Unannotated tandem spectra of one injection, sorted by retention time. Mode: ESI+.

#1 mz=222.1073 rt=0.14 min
ms2 = [(84.9687, 14), (100.9620, 24), (109.9513, 17), (110.9475, 31), (113.1296, 9), (116.9765, 15), (117.9763, 15), (118.9760, 16), (127.9645, 15), (128.9593, 37), (129.9601, 12), (134.9951, 10), (136.9853, 25), (145.9733, 22), (146.9710, 35), (148.9710, 12), (154.0011, 14), (155.0015, 14), (156.9520, 10), (162.9840, 12), (163.9875, 50), (164.9841, 100), (165.9849, 13), (182.9921, 17), (188.0024, 9), (191.9795, 19), (193.9850, 14), (194.9693, 9)]

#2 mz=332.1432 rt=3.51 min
ms2 = [(84.0651, 14), (91.0475, 7), (105.0199, 58), (119.0413, 14), (149.0506, 100), (157.1243, 8), (158.9010, 12), (161.0055, 12), (168.0300, 13), (185.9341, 9), (198.8563, 6), (224.1090, 11), (224.9252, 11), (238.0474, 11), (239.0914, 13), (247.0501, 7), (251.1665, 12), (272.0587, 11)]

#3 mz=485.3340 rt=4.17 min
ms2 = [(62.9260, 13), (105.0575, 11), (107.0723, 13), (124.1045, 11), (129.0564, 11), (138.1221, 12), (205.0115, 10), (249.1896, 17), (265.1841, 11), (284.1648, 13), (286.8721, 12), (294.0858, 13), (296.9180, 11), (297.0961, 11), (316.1943, 10), (322.0768, 14), (339.2437, 10), (350.0972, 11), (355.2715, 26), (357.2713, 12), (393.1995, 10), (402.9800, 10), (409.3217, 13), (427.9363, 10), (467.2446, 11), (467.3235, 37), (467.3778, 14), (485.3362, 100)]

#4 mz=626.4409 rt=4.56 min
ms2 = [(81.9403, 10), (180.8834, 14), (195.0924, 10), (217.1083, 10), (222.1697, 12), (227.0258, 13), (230.8790, 11), (249.1883, 16), (254.1555, 10), (283.1871, 10), (288.1563, 12), (294.1572, 31), (295.1599, 11), (306.7536, 10), (327.1788, 10), (337.8976, 10), (354.2979, 12), (355.2698, 100), (355.3164, 11), (356.2719, 20), (356.3438, 13), (357.2718, 11), (364.1577, 11), (393.0103, 11), (433.1375, 13), (508.9881, 10), (567.1823, 11), (626.4418, 80)]

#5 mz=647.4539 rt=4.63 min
ms2 = [(107.0723, 13), (164.9366, 12), (209.1495, 12), (232.2767, 14), (250.2003, 12), (253.1679, 12), (278.9647, 14), (285.2215, 16), (290.2390, 13), (315.2408, 94), (316.2429, 28), (318.9470, 12), (330.2783, 16), (337.1013, 18), (337.1334, 17), (346.1918, 13), (347.2764, 24), (348.2851, 33), (358.1739, 15), (402.9085, 12), (406.7722, 14), (427.1803, 11), (500.8590, 14), (514.2852, 17), (545.9768, 13), (613.0978, 12), (630.4293, 12), (647.4564, 100)]

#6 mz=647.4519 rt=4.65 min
ms2 = [(105.0596, 9), (114.0430, 8), (194.1469, 10), (199.1367, 11), (209.1627, 8), (224.0078, 9), (267.1301, 9), (277.9363, 9), (314.3062, 10), (315.2408, 100), (315.3114, 10), (316.2407, 24), (330.2743, 13), (331.1281, 11), (331.2819, 13), (332.2776, 11), (342.9667, 9), (343.0624, 9), (346.9605, 9), (348.2897, 36), (349.2871, 13), (448.8076, 8), (486.1102, 9), (534.6838, 11), (557.9603, 8), (613.8855, 8), (644.3473, 10), (647.4551, 68)]

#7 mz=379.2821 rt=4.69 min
ms2 = [(93.0579, 13), (96.0740, 14), (107.0723, 13), (110.0594, 12), (116.9831, 14), (138.1171, 21), (153.1305, 12), (155.1456, 49), (159.1141, 12), (173.1186, 12), (201.1234, 12), (225.1518, 13), (227.1652, 13), (234.1681, 21), (239.1682, 18), (249.1913, 32), (250.1978, 23), (263.2064, 21), (306.2492, 14), (355.2708, 100), (356.2734, 40), (363.2614, 18), (369.2897, 12), (370.2640, 14), (370.2883, 30), (370.7807, 23), (373.2796, 16), (379.2822, 88)]

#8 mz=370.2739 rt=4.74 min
ms2 = [(98.0858, 17), (113.0958, 18), (121.0516, 17), (131.0690, 16), (138.1184, 24), (141.1296, 19), (142.9343, 18), (151.1271, 17), (153.1335, 16), (155.1446, 29), (159.0663, 31), (162.1197, 18), (167.1078, 27), (171.0714, 27), (183.1120, 18), (201.1147, 31), (205.1396, 24), (219.1606, 18), (244.1836, 18), (249.1887, 52), (250.1959, 42), (279.1836, 20), (281.1734, 16), (341.2616, 37), (355.2719, 100), (356.2733, 37), (358.2543, 16), (370.2791, 27)]

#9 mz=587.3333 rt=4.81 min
ms2 = [(126.0766, 9), (139.0583, 9), (154.1131, 17), (155.1147, 9), (163.0043, 10), (166.1079, 9), (183.1147, 9), (194.1468, 14), (250.0854, 21), (278.1417, 12), (290.2428, 100), (291.2466, 35), (292.2574, 12), (293.3003, 10), (293.9488, 11), (330.0220, 12), (390.7437, 10), (410.1909, 10), (426.0714, 12), (440.1992, 12), (441.0504, 9), (441.9442, 10), (443.2072, 13), (462.1197, 12), (469.0640, 10), (495.1848, 11), (528.7065, 10), (540.1351, 11)]

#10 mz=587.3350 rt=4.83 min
ms2 = [(136.0482, 8), (152.1013, 12), (154.1159, 8), (169.0312, 10), (175.1201, 9), (184.0682, 7), (185.9908, 7), (190.1538, 7), (200.9021, 10), (208.1630, 7), (222.1845, 10), (250.0916, 10), (251.1631, 7), (286.1587, 10), (287.7278, 9), (290.2431, 100), (291.2443, 14), (387.2189, 9), (410.1867, 8), (431.2409, 8), (434.1929, 7), (440.1948, 7), (471.2017, 8), (473.0157, 8), (484.6820, 11), (492.2430, 7), (529.2045, 11), (566.8932, 11)]

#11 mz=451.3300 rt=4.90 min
ms2 = [(80.9338, 7), (84.0610, 5), (97.0919, 5), (114.0238, 6), (119.0728, 5), (135.0714, 5), (138.1171, 7), (153.1304, 4), (159.0764, 5), (163.1389, 5), (165.0743, 4), (191.0156, 5), (247.1780, 5), (249.1901, 47), (249.2344, 7), (250.1952, 5), (273.1980, 6), (292.1826, 5), (311.7456, 5), (315.2477, 5), (315.3889, 5), (317.2450, 5), (322.8961, 4), (355.1927, 6), (355.2726, 100), (356.2744, 25), (449.0559, 4), (451.3296, 16)]

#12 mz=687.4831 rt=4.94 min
ms2 = [(120.0693, 6), (249.1908, 14), (250.9772, 5), (266.7726, 7), (303.1952, 5), (319.2236, 5), (320.9841, 4), (337.1050, 6), (342.2562, 9), (343.8726, 6), (354.0658, 5), (355.2046, 5), (355.2726, 100), (355.9246, 4), (356.2738, 32), (356.3549, 6), (357.2813, 4), (377.1732, 5), (389.7971, 5), (393.2387, 7), (429.2489, 4), (459.1373, 4), (467.1284, 5), (469.7874, 4), (477.7225, 4), (508.0958, 4), (628.5849, 4), (687.4839, 67)]

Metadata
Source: Porites
Instrument: maXis
Study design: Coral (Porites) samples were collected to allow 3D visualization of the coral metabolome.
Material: coral tissue
Study: 3D Coral Metabolomics
MassIVE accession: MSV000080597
